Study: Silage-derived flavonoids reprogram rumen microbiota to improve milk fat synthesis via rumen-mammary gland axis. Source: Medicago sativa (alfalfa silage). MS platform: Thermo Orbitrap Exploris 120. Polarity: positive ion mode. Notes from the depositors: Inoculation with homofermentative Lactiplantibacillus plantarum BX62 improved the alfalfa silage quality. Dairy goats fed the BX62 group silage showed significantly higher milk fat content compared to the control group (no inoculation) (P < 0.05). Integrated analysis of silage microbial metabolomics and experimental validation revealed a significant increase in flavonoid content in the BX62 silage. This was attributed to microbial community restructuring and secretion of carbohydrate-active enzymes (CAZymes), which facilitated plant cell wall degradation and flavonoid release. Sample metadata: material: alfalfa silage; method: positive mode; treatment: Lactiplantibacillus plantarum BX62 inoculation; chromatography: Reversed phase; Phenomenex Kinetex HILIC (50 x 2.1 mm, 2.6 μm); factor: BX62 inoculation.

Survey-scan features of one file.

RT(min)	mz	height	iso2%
2.72	196.094	6.0e6	-
2.72	270.074	5.9e6	-
2.72	237.135	4.0e6	-
2.72	505.180	2.6e6	-
2.72	191.143	2.6e6	-
2.72	510.180	2.4e6	-
2.72	425.157	2.1e6	-
2.72	317.207	2.0e6	-
2.72	382.132	1.8e6	-
2.72	259.152	1.5e6	-
2.72	491.203	1.4e6	-
2.72	616.223	1.3e6	-
2.72	327.064	1.3e6	-
2.72	233.128	1.3e6	-
2.72	162.578	1.3e6	-
2.73	613.341	7.5e6	-
2.73	629.315	4.4e6	12
2.73	485.211	4.2e6	-
2.73	282.156	3.7e6	-
2.73	302.150	3.1e6	-
2.73	591.359	2.4e6	-
2.73	313.162	2.2e6	-
2.73	216.123	1.4e6	-
2.73	221.078	1.3e6	-
2.73	459.206	1.7e6	-
2.73	428.239	1.7e6	-
2.74	279.170	8.3e6	-
2.74	291.084	4.2e6	-
2.74	444.178	2.9e6	-
2.74	325.139	2.3e6	-
2.74	345.144	2.0e6	-
2.74	415.235	1.5e6	-
2.75	267.145	1.5e6	-
2.75	277.118	8.4e6	-
2.75	447.163	1.6e6	-
2.75	300.181	1.4e6	-
2.76	652.412	5.5e6	8
2.76	561.195	3.6e6	-
2.76	401.160	3.1e6	-
2.76	657.367	3.1e6	-
2.76	305.136	2.6e6	-
2.76	673.341	2.2e6	-
2.76	556.239	2.0e6	-
2.76	299.100	1.9e6	-
2.76	318.196	1.9e6	-
2.76	266.146	1.4e6	-
2.76	541.154	1.4e6	-
2.76	409.161	1.3e6	-
2.76	310.165	1.2e6	-
2.77	480.169	7.2e6	-
2.77	192.995	1.9e6	-
2.77	553.189	1.7e6	-
2.77	498.271	3.9e6	-
2.77	123.525	3.2e6	-
2.77	262.016	2.6e6	-
2.77	186.044	1.9e6	-
2.77	701.394	1.4e6	-
2.78	303.134	3.6e6	-
2.78	696.438	2.4e6	-
2.78	340.209	1.7e6	-
2.78	246.044	1.6e6	-
2.79	263.089	8.0e6	-
2.79	313.154	4.2e6	-
2.79	494.149	2.6e6	-
2.79	241.107	2.2e6	-
2.79	195.102	1.7e6	-
2.79	248.165	1.6e6	-
2.79	261.037	1.3e6	-
2.79	223.095	1.2e6	-
2.79	307.115	9.1e6	-
2.79	285.133	3.9e6	-
2.79	238.107	3.4e6	-
2.79	197.081	2.1e6	-
2.79	260.089	2.0e6	-
2.79	184.097	1.9e6	-
2.79	340.188	1.7e6	-
2.80	314.196	4.5e6	-
2.80	179.070	3.0e6	-
2.80	191.107	2.9e6	-
2.80	403.136	2.8e6	-
2.80	390.140	2.8e6	-
2.80	362.163	2.6e6	-
2.80	581.151	2.2e6	-
2.80	540.190	1.9e6	-
2.80	275.089	1.9e6	-
2.80	411.069	1.7e6	-
2.80	103.086	1.4e6	-
2.80	703.259	1.4e6	-
2.80	343.223	1.4e6	-
2.80	187.133	1.4e6	-
2.80	87.092	1.4e6	-
2.80	493.134	1.3e6	-
2.80	127.112	1.3e6	-
2.80	380.174	1.3e6	-
2.80	169.122	1.3e6	-
2.81	266.161	8.9e6	6
2.81	308.153	8.1e6	-
2.81	253.107	4.7e6	-
2.81	663.190	1.7e6	-
2.81	587.138	1.6e6	-
2.81	265.084	1.6e6	-
2.81	658.235	1.5e6	-
2.81	322.165	1.4e6	-
2.81	237.110	1.6e6	-
2.81	230.102	1.5e6	-
2.81	250.130	1.4e6	-
2.82	208.097	6.2e6	-
2.82	267.157	4.3e6	-
2.82	230.079	3.8e6	-
2.82	318.181	2.1e6	-
2.82	171.138	1.7e6	-
2.82	302.196	1.4e6	-
2.83	257.100	4.8e6	-
2.83	376.198	4.1e6	-
2.83	194.081	1.5e6	-
2.83	501.174	1.3e6	-
2.83	436.212	1.7e6	-
2.83	183.065	1.3e6	-
2.84	242.175	5.1e6	-
2.84	374.218	1.9e6	-
2.84	338.163	1.9e6	-
2.84	510.180	1.8e6	-
2.84	361.140	1.3e6	-
2.84	230.175	1.3e6	-
2.85	239.089	6.7e6	8
2.85	158.117	6.0e6	-
2.85	287.147	1.7e6	-
2.85	363.155	1.3e6	-
2.85	202.086	1.2e6	-
2.85	307.129	7.4e6	-
2.85	248.092	4.2e6	-
2.85	304.058	2.8e6	-
2.85	487.215	2.2e6	-
2.85	621.216	1.9e6	-
2.85	389.121	1.7e6	-
2.85	122.027	1.5e6	-
2.85	167.107	1.4e6	-
2.85	303.043	1.3e6	-
2.86	332.153	9.0e6	4
2.86	225.110	8.4e6	30
2.86	409.184	7.6e6	-
2.86	404.229	6.7e6	-
2.86	109.101	4.6e6	-
2.86	242.079	2.2e6	-
2.86	425.157	2.1e6	-
2.86	317.100	2.0e6	-
2.86	229.143	2.0e6	-
2.86	279.144	1.8e6	-
2.86	793.255	1.6e6	-
2.86	261.133	1.6e6	-
2.86	429.152	1.2e6	-
2.87	249.073	9.2e6	-
2.87	211.132	7.6e6	-
2.87	475.158	4.1e6	-
2.87	225.076	4.0e6	-
2.87	167.070	3.6e6	-
2.87	321.095	3.2e6	-
2.87	251.125	2.6e6	-
2.87	431.170	1.7e6	-
2.87	379.151	1.4e6	-
2.87	299.113	1.3e6	-
2.87	292.191	7.7e6	-
2.87	316.129	4.0e6	-
2.87	81.070	2.9e6	-
2.87	193.122	2.4e6	-
2.87	172.133	1.7e6	-
2.87	332.222	1.7e6	-
2.87	503.191	1.7e6	-
2.87	538.230	1.6e6	-
2.87	471.126	1.5e6	-
2.87	543.185	1.3e6	-
2.88	185.081	3.7e6	-
2.88	269.136	3.5e6	-
2.88	141.091	2.9e6	-
2.88	223.133	2.5e6	-
2.88	210.110	2.5e6	-
2.88	443.132	1.5e6	-
2.88	170.117	1.4e6	-
2.89	263.125	3.7e6	-
2.89	311.183	2.9e6	-
2.89	409.111	2.4e6	-
2.89	393.204	2.1e6	-
2.89	785.402	3.0e6	-
2.89	191.143	2.5e6	-
2.89	641.172	2.4e6	-
2.89	434.203	1.4e6	-
2.90	359.149	8.7e6	-
2.90	801.397	7.2e6	14
2.90	591.206	6.8e6	-
2.90	401.202	5.4e6	-
2.90	292.027	4.6e6	-
2.90	365.171	4.2e6	-
2.90	415.115	3.6e6	23
2.90	311.128	3.4e6	-
2.90	314.111	2.6e6	-
2.90	319.118	2.5e6	-
2.90	387.154	2.2e6	-
2.90	510.199	2.0e6	-
2.90	323.127	1.6e6	-
2.90	333.053	1.6e6	-
